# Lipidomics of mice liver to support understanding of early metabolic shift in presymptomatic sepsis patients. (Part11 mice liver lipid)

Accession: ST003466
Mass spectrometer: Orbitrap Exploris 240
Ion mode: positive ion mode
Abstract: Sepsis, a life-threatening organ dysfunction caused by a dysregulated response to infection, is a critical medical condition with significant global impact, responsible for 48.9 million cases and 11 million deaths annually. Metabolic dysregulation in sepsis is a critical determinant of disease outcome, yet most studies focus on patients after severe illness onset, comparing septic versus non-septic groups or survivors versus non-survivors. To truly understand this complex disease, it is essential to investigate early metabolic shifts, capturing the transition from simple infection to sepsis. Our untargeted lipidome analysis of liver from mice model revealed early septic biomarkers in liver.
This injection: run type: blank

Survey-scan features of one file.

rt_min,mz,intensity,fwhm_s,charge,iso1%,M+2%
13.33,795.029,2.5e5,8,-,-,-
13.33,790.250,2.4e5,6,-,-,-
13.34,814.603,7.1e5,6,3,83,-
13.34,827.609,5.6e5,10,-,-,-
13.34,767.677,5.6e5,7,-,-,-
13.34,783.910,5.3e5,8,-,-,-
13.34,775.574,4.9e5,12,-,-,-
13.34,772.680,4.8e5,9,-,-,-
13.34,769.234,4.8e5,6,-,-,-
13.34,973.722,4.7e5,5,-,-,-
13.34,754.779,4.6e5,7,-,-,-
13.34,811.264,4.4e5,4,-,-,-
13.34,762.563,4.4e5,5,3,117,-
13.34,808.721,4.3e5,9,-,-,-
13.34,962.516,4.3e5,7,-,-,-
13.34,897.660,4.3e5,5,-,-,-
13.34,762.671,4.2e5,5,-,-,-
13.34,809.707,4.2e5,5,-,-,-
13.34,761.117,4.0e5,7,-,-,-
13.34,787.134,4.0e5,7,-,-,-
13.34,775.792,4.0e5,5,-,-,-
13.34,793.474,3.7e5,5,-,-,-
13.34,800.037,3.6e5,4,-,-,-
13.34,799.923,3.5e5,5,-,-,-
13.34,809.929,3.5e5,4,-,-,-
13.34,758.005,3.4e5,6,-,-,-
13.34,820.936,3.3e5,6,-,-,-
13.34,783.080,3.2e5,6,-,-,-
13.34,814.487,2.9e5,5,-,-,-
13.34,874.141,2.8e5,5,-,-,-
13.34,740.102,2.7e5,4,-,-,-
13.35,610.540,1.4e6,4,1,32,-
13.35,565.567,5.6e5,13,1,47,-
13.35,823.105,5.4e5,11,-,-,-
13.35,626.514,5.3e5,3,-,-,-
13.35,962.715,5.0e5,6,-,-,-
13.35,848.508,4.9e5,5,-,-,-
13.35,605.585,4.9e5,4,-,-,-
13.35,842.997,4.7e5,3,-,-,-
13.35,791.916,4.6e5,7,-,-,-
13.35,798.367,4.6e5,7,-,-,-
13.35,1198.136,4.5e5,2,2,80,-
13.35,837.617,4.4e5,12,-,-,-
13.35,796.809,4.2e5,5,-,-,-
13.35,810.223,4.2e5,4,-,-,-
13.35,764.454,4.1e5,7,-,-,-
13.35,816.048,4.1e5,3,-,-,-
13.35,790.086,3.9e5,6,-,-,-
13.35,812.100,3.8e5,6,-,-,-
13.35,810.346,3.8e5,7,-,-,-
13.35,769.123,3.7e5,5,3,105,-
13.35,1212.896,3.7e5,3,-,-,-
13.35,797.466,3.6e5,7,-,-,-
13.35,746.445,3.5e5,5,-,-,-
13.35,825.939,3.5e5,4,-,-,-
13.35,784.577,3.3e5,16,-,-,-
13.35,1213.147,3.3e5,3,-,-,-
13.35,773.905,3.1e5,5,-,-,-
13.35,778.683,3.0e5,5,3,111,-
13.35,832.111,3.0e5,3,-,-,-
13.35,855.754,3.0e5,4,-,-,-
13.35,824.494,2.9e5,5,-,-,-
13.35,951.109,2.7e5,10,-,-,-
13.35,783.689,2.3e5,5,-,-,-
13.36,824.611,5.9e5,5,-,-,-
13.36,638.656,5.3e5,12,1,49,-
13.36,985.732,5.2e5,8,-,-,-
13.36,985.531,5.0e5,3,-,-,-
13.36,778.576,4.3e5,4,-,-,-
13.36,803.479,3.9e5,6,-,-,-
13.36,775.687,3.9e5,7,-,-,-
13.36,850.248,3.8e5,4,-,-,-
13.36,782.024,3.7e5,3,-,-,-
13.36,973.922,3.5e5,6,-,-,-
13.36,1038.769,3.2e5,15,-,-,-
13.36,804.596,3.0e5,6,3,134,-
13.36,827.499,2.9e5,3,-,-,-
13.38,974.125,4.5e5,5,-,-,-
13.38,801.702,3.9e5,4,-,-,-
13.38,997.341,3.3e5,6,-,-,-
13.38,777.129,3.1e5,4,-,-,-
13.38,807.821,3.0e5,6,-,-,-
13.38,985.332,2.9e5,8,-,-,-
13.38,1241.917,2.8e5,5,-,-,-
13.38,807.930,2.6e5,4,-,-,-
13.38,881.262,2.4e5,5,-,-,-
13.39,1008.747,5.8e5,5,-,-,-
13.39,997.140,3.7e5,6,-,-,-
13.39,790.137,2.6e5,4,-,-,-
13.39,986.135,2.4e5,5,-,-,-
13.40,791.585,3.5e5,18,-,-,-
13.40,997.542,3.1e5,5,-,-,-
13.40,853.300,3.0e5,6,3,93,-
13.40,804.710,3.0e5,5,-,-,-
13.40,1256.928,2.4e5,5,-,-,-
13.41,1020.558,4.2e5,5,-,-,-
13.41,1271.189,3.6e5,5,-,-,-
13.41,833.951,2.8e5,7,3,83,-
13.41,1140.594,2.8e5,5,-,-,-
13.41,1270.939,2.7e5,3,-,-,-
